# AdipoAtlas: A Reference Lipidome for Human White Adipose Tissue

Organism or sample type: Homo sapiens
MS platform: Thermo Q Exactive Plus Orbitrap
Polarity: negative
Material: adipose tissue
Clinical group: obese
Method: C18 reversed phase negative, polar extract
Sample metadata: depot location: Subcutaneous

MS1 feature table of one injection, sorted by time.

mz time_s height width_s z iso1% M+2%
198.923 1661 2.9e5 12 - - -
226.918 1661 2.8e5 32 - - -
252.822 1661 2.6e5 20 - - -
168.838 1661 1.6e5 20 - - -
158.928 1661 1.5e5 13 - - -
199.866 1661 1.1e5 16 - - -
418.798 1661 8.2e4 14 - - -
526.826 1661 7.6e4 10 - - -
587.797 1661 7.6e4 9 - - -
368.851 1661 7.3e4 8 - - -
527.824 1661 7.2e4 18 - - -
566.765 1661 4.3e4 7 - - -
589.795 1661 3.8e4 10 - - -
590.793 1661 3.5e4 5 - - -
156.930 1661 2.3e5 11 - - -
593.814 1661 8.8e4 23 1 48 -
212.827 1661 7.8e4 18 - - -
222.899 1661 7.3e4 11 - - -
126.867 1661 7.2e4 15 - - -
440.803 1661 6.1e4 8 - - -
420.796 1661 4.2e4 11 - - -
568.763 1661 4.0e4 9 - - -
376.835 1661 3.8e4 9 - - -
400.864 1661 3.7e4 15 - - -
374.837 1661 3.5e4 14 - - -
356.843 1661 3.5e4 6 - - -
166.839 1662 4.9e5 20 - - -
210.829 1662 2.7e5 20 - - -
132.879 1662 2.6e5 17 - - -
112.940 1662 1.7e5 14 1 17 -
352.847 1662 4.9e4 8 - - -
157.875 1662 4.2e4 15 - - -
717.754 1662 4.1e4 5 - - -
334.837 1662 3.9e4 5 - - -
264.849 1662 3.9e4 13 - - -
785.742 1662 3.3e4 8 - - -
218.861 1662 7.8e5 16 1 3 22
154.933 1662 4.0e5 12 - - -
332.876 1662 1.8e5 11 - - -
436.808 1662 9.0e4 9 - - -
354.844 1662 4.3e4 7 - - -
657.782 1662 4.3e4 8 - - -
266.910 1662 3.7e4 18 - - -
464.855 1662 3.5e4 15 - - -
238.893 1663 3.1e5 19 - - -
284.881 1663 1.8e5 19 - - -
200.919 1663 1.7e5 14 1 19 63
350.871 1663 1.7e5 31 - - -
240.892 1663 1.4e5 19 - - -
457.839 1663 9.4e4 12 - - -
178.921 1663 8.5e4 44 - - -
146.892 1663 7.1e4 63 - - -
398.865 1663 6.2e4 6 - - -
565.766 1663 4.4e4 12 - - -
567.764 1663 3.9e4 9 - - -
697.722 1663 3.8e4 5 - - -
324.852 1663 3.4e4 9 - - -
260.853 1663 1.9e5 15 - - -
262.851 1663 1.7e5 15 - - -
525.826 1663 1.5e5 15 - - -
396.868 1663 8.8e4 11 - - -
438.805 1663 7.8e4 12 - - -
189.863 1663 6.9e4 15 - - -
459.837 1663 4.1e4 10 - - -
549.793 1664 6.3e4 9 - - -
191.861 1664 6.2e4 17 - - -
328.840 1664 5.1e4 26 - - -
437.806 1664 8.2e4 12 - - -
633.754 1664 5.0e4 13 - - -
216.863 1665 7.9e5 11 1 3 -
282.883 1665 3.4e5 20 - - -
176.869 1665 3.1e5 18 - - -
553.788 1665 5.4e4 8 - - -
551.790 1665 5.4e4 11 - - -
227.820 1665 3.4e4 20 - - -
154.924 1665 4.7e5 29 - - -
223.824 1665 1.2e5 27 - - -
503.796 1665 1.1e5 15 1 24 82
210.884 1665 9.7e4 51 - - -
352.869 1665 7.8e4 24 - - -
169.916 1665 5.2e4 24 - - -
327.881 1666 3.2e5 19 - - -
125.926 1666 2.1e5 38 - - -
329.879 1666 1.5e5 18 - - -
550.791 1666 5.8e4 12 - - -
330.838 1666 4.8e4 23 - - -
132.966 1666 3.7e4 38 - - -
290.838 1666 4.9e4 20 - - -
454.809 1666 4.5e4 12 - - -
225.822 1667 1.0e5 26 - - -
435.808 1667 8.1e4 13 - - -
463.795 1667 4.6e4 13 - - -
152.925 1667 9.9e5 30 1 3 -
395.868 1667 2.3e5 27 - - -
288.840 1667 1.0e5 23 - - -
333.837 1667 1.0e5 21 - - -
155.931 1667 8.2e4 34 - - -
105.936 1667 5.3e4 25 - - -
635.752 1667 4.9e4 15 - - -
188.868 1667 4.0e4 16 - - -
531.783 1667 3.7e4 23 - - -
186.906 1667 3.3e4 25 - - -
176.923 1668 1.7e5 48 - - -
153.933 1668 1.7e5 32 - - -
127.924 1668 9.8e4 38 - - -
548.793 1668 5.8e4 16 - - -
595.812 1668 3.9e4 26 - - -
146.876 1668 3.3e4 10 - - -
452.811 1668 5.9e4 11 - - -
222.911 1668 4.4e4 48 - - -
178.978 1669 1.0e6 24 - - -
397.866 1669 1.0e5 28 - - -
107.934 1669 3.3e4 20 - - -
203.879 1670 1.1e5 30 - - -
190.866 1670 3.7e4 16 - - -
401.825 1670 6.4e4 24 - - -
356.827 1670 6.2e4 31 - - -
465.854 1670 5.5e4 46 - - -
335.836 1670 4.7e4 17 - - -
266.809 1670 4.5e4 22 - - -
373.838 1670 4.1e4 19 - - -
375.836 1670 3.6e4 23 - - -
197.923 1671 1.4e5 29 - - -
463.856 1671 1.1e5 42 - - -
161.884 1671 6.3e4 56 - - -
573.781 1671 3.7e4 16 - - -
220.913 1672 9.3e4 51 - - -
112.940 1672 8.1e4 2 - - -
199.921 1672 6.5e4 29 - - -
174.953 1672 4.2e4 8 - - -
144.878 1672 3.3e4 15 - - -
424.815 1672 4.1e4 30 - - -
571.783 1672 3.4e4 22 - - -
161.885 1673 9.5e4 59 - - -
174.952 1673 4.8e4 20 - - -
268.807 1673 3.8e4 18 - - -
212.882 1673 3.4e4 15 - - -
257.785 1673 4.6e4 36 - - -
205.878 1674 5.1e4 13 - - -
163.882 1676 4.0e4 50 - - -
278.880 1676 3.8e4 26 - - -
469.812 1677 3.5e4 37 - - -
271.867 1677 3.7e4 32 - - -
159.887 1678 2.6e5 62 - - -
159.889 1678 9.1e4 32 - - -
205.878 1678 5.1e4 20 - - -
265.910 1678 4.2e4 46 - - -
226.869 1678 6.9e4 38 - - -
259.783 1678 5.3e4 36 - - -
161.888 1678 4.4e4 29 - - -
531.843 1678 3.7e4 57 - - -
441.825 1679 3.6e4 32 - - -
162.896 1679 3.4e4 33 - - -
174.960 1680 3.4e4 9 - - -
160.897 1680 7.0e4 34 - - -
142.896 1681 3.2e5 2 - - -
182.879 1681 3.7e4 36 - - -
212.882 1682 3.5e4 17 - - -
100.905 1682 6.7e5 12 - - -
339.854 1683 4.6e4 39 - - -
294.857 1683 4.4e4 43 - - -
193.851 1683 3.4e4 40 - - -
335.896 1686 6.9e4 62 - - -
238.894 1687 7.9e4 14 - - -
216.909 1690 9.2e4 57 - - -
288.900 1690 5.8e4 67 - - -
100.905 1691 6.0e5 9 - - -
322.844 1692 3.4e4 44 - - -
333.898 1693 1.4e5 63 - - -
356.888 1695 3.3e4 68 - - -
100.904 1696 4.2e5 6 - - -
232.922 1696 3.3e4 50 - - -
112.986 1696 9.7e5 3 - - -
272.899 1698 4.9e4 61 - - -
330.662 1700 2.0e5 65 - - -
528.457 1700 3.4e4 36 - - -
336.655 1700 5.3e4 54 - - -
401.885 1701 6.0e4 63 - - -
202.798 1701 6.2e4 2 - - -
202.799 1706 4.9e4 16 - - -
530.455 1706 3.7e4 35 - - -
236.759 1707 3.6e5 98 - - -
112.986 1710 1.1e6 4 - - -
164.842 1713 1.0e5 9 - - -
202.799 1720 3.4e4 6 - - -
164.842 1721 7.7e4 4 - - -
164.842 1723 6.9e4 10 - - -
100.905 1726 3.4e5 64 - - -
202.799 1726 3.6e4 8 - - -
164.842 1736 4.4e4 9 - - -
169.833 1738 5.7e4 126 - - -
164.842 1743 4.0e4 9 - - -
164.842 1759 3.3e4 11 - - -
167.837 1761 9.0e4 134 - - -
206.973 1775 9.5e5 77 - - -
198.803 1790 5.3e4 8 - - -
206.973 1795 1.0e6 18 - - -
198.803 1797 4.1e4 3 - - -
198.803 1803 4.9e4 9 - - -
198.803 1809 4.4e4 5 - - -
198.803 1813 3.7e4 3 - - -
198.803 1817 4.5e4 4 - - -
206.973 1817 1.1e6 25 - - -
198.803 1819 3.9e4 3 - - -
198.803 1825 4.4e4 9 - - -
198.803 1831 3.9e4 9 - - -
198.803 1835 3.7e4 4 - - -
198.803 1843 3.5e4 5 - - -
198.803 1846 3.6e4 4 - - -
198.803 1849 3.2e4 5 - - -
206.973 1851 1.1e6 35 - - -
198.803 1854 3.3e4 7 - - -
198.803 1863 3.5e4 6 - - -
198.803 1885 3.3e4 7 - - -
198.803 1896 3.3e4 4 - - -
134.865 1959 1.1e6 52 - - -
